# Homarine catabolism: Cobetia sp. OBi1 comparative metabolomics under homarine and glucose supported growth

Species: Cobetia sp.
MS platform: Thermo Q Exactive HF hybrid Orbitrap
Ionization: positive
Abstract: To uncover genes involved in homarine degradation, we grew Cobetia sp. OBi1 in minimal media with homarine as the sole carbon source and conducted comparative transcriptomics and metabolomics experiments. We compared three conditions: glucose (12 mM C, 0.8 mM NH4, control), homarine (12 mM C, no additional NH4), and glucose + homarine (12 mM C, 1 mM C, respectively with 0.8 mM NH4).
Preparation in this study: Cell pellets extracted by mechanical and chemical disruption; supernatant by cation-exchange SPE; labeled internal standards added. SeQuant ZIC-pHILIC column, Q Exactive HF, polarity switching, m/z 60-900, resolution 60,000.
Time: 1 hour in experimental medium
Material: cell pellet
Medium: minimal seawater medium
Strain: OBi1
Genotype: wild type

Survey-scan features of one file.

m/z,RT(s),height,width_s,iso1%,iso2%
332.186,450,9.6e3,22,-,-
291.273,450,9.1e3,17,-,-
191.089,451,5.8e4,20,-,-
157.061,451,3.4e4,16,-,-
191.111,451,2.6e4,85,-,-
164.092,451,1.4e4,4,-,-
262.238,451,1.1e4,69,-,-
88.096,451,1.1e4,64,-,-
173.047,451,1.1e4,5,-,-
164.107,451,8.7e3,7,-,-
164.136,451,8.6e3,22,-,-
107.046,451,8.1e3,17,-,-
208.116,452,8.1e4,20,-,-
223.097,452,4.9e4,187,-,-
112.112,452,1.7e4,114,-,-
163.076,452,1.4e4,95,-,-
208.170,452,1.0e4,34,-,-
198.149,452,1.0e4,33,-,-
171.186,452,9.4e3,9,-,-
438.379,452,9.4e3,46,-,-
155.107,452,8.1e3,8,-,-
142.080,453,1.3e4,22,-,-
155.118,453,9.1e3,44,-,-
193.095,454,1.2e4,4,-,-
108.057,454,7.9e3,27,-,-
88.087,454,7.8e3,12,-,-
124.460,455,1.7e4,5,-,-
187.037,456,1.6e4,16,-,-
290.086,457,2.8e4,21,-,-
310.890,457,1.4e4,27,-,-
232.095,457,1.2e4,10,-,-
153.054,457,9.8e3,15,-,-
113.000,458,1.9e4,16,-,-
135.030,458,1.0e4,16,-,-
133.072,458,7.6e3,8,-,-
105.069,459,1.1e4,29,-,-
130.065,459,7.9e3,14,-,-
102.092,460,7.3e4,197,-,-
96.056,460,5.9e4,15,-,-
99.056,460,4.5e4,164,-,-
107.061,460,4.1e4,35,-,-
110.072,460,3.6e4,40,-,-
120.056,460,3.4e4,10,-,-
84.056,460,2.6e4,20,-,-
85.051,460,2.5e4,13,-,-
212.075,460,2.2e4,9,-,-
106.066,460,1.9e4,20,-,-
272.143,460,1.2e4,21,-,-
128.082,460,1.1e4,51,-,-
153.041,460,1.0e4,13,-,-
97.051,460,9.7e3,18,-,-
121.076,460,9.7e3,23,-,-
70.041,460,8.5e3,11,-,-
85.040,461,1.2e4,24,-,-
114.128,461,1.2e4,59,-,-
148.112,462,1.2e4,62,-,-
312.229,462,9.9e3,43,-,-
122.060,462,7.9e3,35,-,-
121.040,462,7.7e3,12,-,-
85.077,463,8.2e4,204,-,-
291.070,463,6.4e4,21,-,-
141.034,463,2.4e4,15,-,-
158.081,463,1.4e4,40,-,-
110.035,463,1.4e4,19,-,-
312.888,463,1.3e4,30,-,-
307.044,463,1.3e4,24,-,-
114.987,463,1.2e4,29,-,-
185.165,463,1.0e4,75,-,-
226.053,463,9.0e3,31,-,-
164.107,463,8.7e3,12,-,-
340.268,463,8.5e3,19,-,-
356.156,463,8.2e3,9,-,-
197.112,463,7.8e3,14,-,-
243.207,463,7.4e3,31,-,-
314.146,464,5.6e4,22,-,-
603.746,464,1.7e4,20,-,-
372.152,464,1.3e4,24,-,-
220.170,464,9.5e3,33,-,-
210.058,464,9.4e3,46,-,-
392.288,464,9.1e3,39,-,-
506.794,464,8.1e3,12,-,-
286.213,464,8.0e3,23,-,-
92.131,465,1.5e4,19,-,-
607.742,465,1.5e4,26,-,-
119.061,465,1.2e4,69,-,-
137.107,465,1.0e4,95,-,-
121.051,465,8.5e3,14,-,-
138.136,467,6.4e4,21,-,-
220.118,467,5.8e4,20,-,-
197.040,467,5.4e4,51,-,-
123.092,467,1.7e4,98,-,-
605.744,467,1.7e4,23,-,-
536.166,467,1.0e4,45,-,-
327.141,467,8.6e3,17,-,-
153.066,467,8.5e3,17,-,-
313.176,467,8.5e3,19,-,-
202.108,467,8.0e3,15,-,-
124.087,468,5.5e4,97,-,-
93.138,468,5.4e4,21,-,-
137.130,468,1.5e4,15,-,-
244.191,468,9.5e3,39,-,-
336.326,468,7.6e3,30,-,-
194.068,471,2.5e4,18,-,-
279.019,471,7.3e3,12,-,-
242.223,472,2.7e4,60,-,-
166.050,472,1.3e4,41,-,-
114.067,472,1.2e4,49,-,-
93.058,472,1.0e4,58,-,-
199.038,474,5.4e4,46,-,-
211.108,474,1.4e4,73,-,-
183.169,474,1.2e4,96,-,-
173.047,474,9.2e3,22,-,-
156.138,474,9.2e3,59,-,-
721.506,474,8.4e3,18,-,-
140.986,474,8.3e3,22,-,-
139.988,475,1.8e4,81,-,-
171.049,475,1.1e4,54,-,-
154.134,475,9.6e3,35,-,-
120.066,475,8.0e3,38,-,-
207.018,476,3.1e4,150,-,-
134.081,476,1.5e4,26,-,-
171.138,476,8.8e3,46,-,-
141.983,476,8.0e3,20,-,-
140.126,477,2.9e4,115,-,-
332.186,477,8.5e3,17,-,-
168.123,477,7.8e3,36,-,-
100.040,478,1.4e4,104,-,-
289.176,479,1.0e4,79,-,-
244.118,480,1.4e4,40,-,-
226.211,480,7.9e3,24,-,-
124.898,481,5.9e4,52,-,-
337.983,481,1.4e4,44,-,-
447.347,481,1.4e4,48,-,-
213.094,481,8.7e3,34,-,-
234.145,481,8.6e3,15,-,-
145.080,481,8.4e3,24,-,-
181.997,481,8.4e3,20,-,-
136.112,481,8.3e3,23,-,-
132.121,481,8.1e3,37,-,-
183.149,482,1.2e4,91,-,-
186.953,482,9.9e3,43,-,-
297.192,482,8.1e3,8,-,-
153.091,482,8.0e3,9,-,-
681.484,482,7.4e3,21,-,-
123.041,483,4.3e4,67,-,-
173.092,483,1.5e4,73,-,-
123.056,484,5.4e4,25,-,-
175.108,484,3.2e4,34,-,-
173.047,484,1.0e4,7,-,-
286.213,484,7.9e3,13,-,-
97.084,485,3.7e4,95,-,-
142.069,485,3.0e4,13,-,-
436.343,485,9.5e3,21,-,-
185.128,485,8.0e3,44,-,-
291.273,485,7.7e3,17,-,-
272.143,486,9.1e3,11,-,-
149.971,487,1.5e4,47,-,-
107.090,487,9.2e3,62,-,-
182.165,488,9.5e4,151,-,-
144.066,488,2.0e4,31,-,-
129.139,488,1.5e4,62,-,-
456.184,488,1.2e4,12,-,-
151.012,488,1.2e4,17,-,-
168.158,488,9.3e3,39,-,-
423.183,488,8.9e3,29,-,-
166.065,488,8.8e3,18,-,-
250.942,488,8.4e3,12,-,-
357.968,488,7.7e3,14,-,-
172.096,488,7.4e3,5,-,-
210.197,489,3.0e4,99,-,-
173.129,489,1.3e4,53,-,-
186.185,489,9.4e3,36,-,-
384.978,489,8.8e3,17,-,-
397.974,489,8.5e3,15,-,-
383.957,489,8.5e3,7,-,-
190.050,490,3.1e4,172,-,-
369.981,490,2.8e4,19,-,-
398.994,490,2.5e4,30,-,-
494.074,490,1.7e4,19,-,-
516.056,490,1.1e4,11,-,-
107.046,490,9.0e3,34,-,-
342.107,490,8.4e3,32,-,-
142.159,490,8.0e3,33,-,-
113.048,491,6.5e4,16,-,-
164.067,491,4.8e4,74,-,-
477.163,491,2.6e4,17,-,-
123.081,491,1.6e4,40,-,-
126.054,491,1.4e4,38,-,-
140.057,491,1.0e4,39,-,-
260.151,491,1.0e4,38,-,-
62.982,491,7.9e3,8,-,-
105.074,492,7.1e4,147,-,-
282.049,492,4.9e4,20,-,-
157.170,492,2.9e4,88,-,-
147.076,492,1.2e4,81,-,-
340.268,492,9.6e3,12,-,-
202.217,492,8.9e3,22,-,-
455.181,493,4.7e4,18,-,-
509.161,493,4.5e4,13,22,-
302.146,493,3.8e4,18,-,-
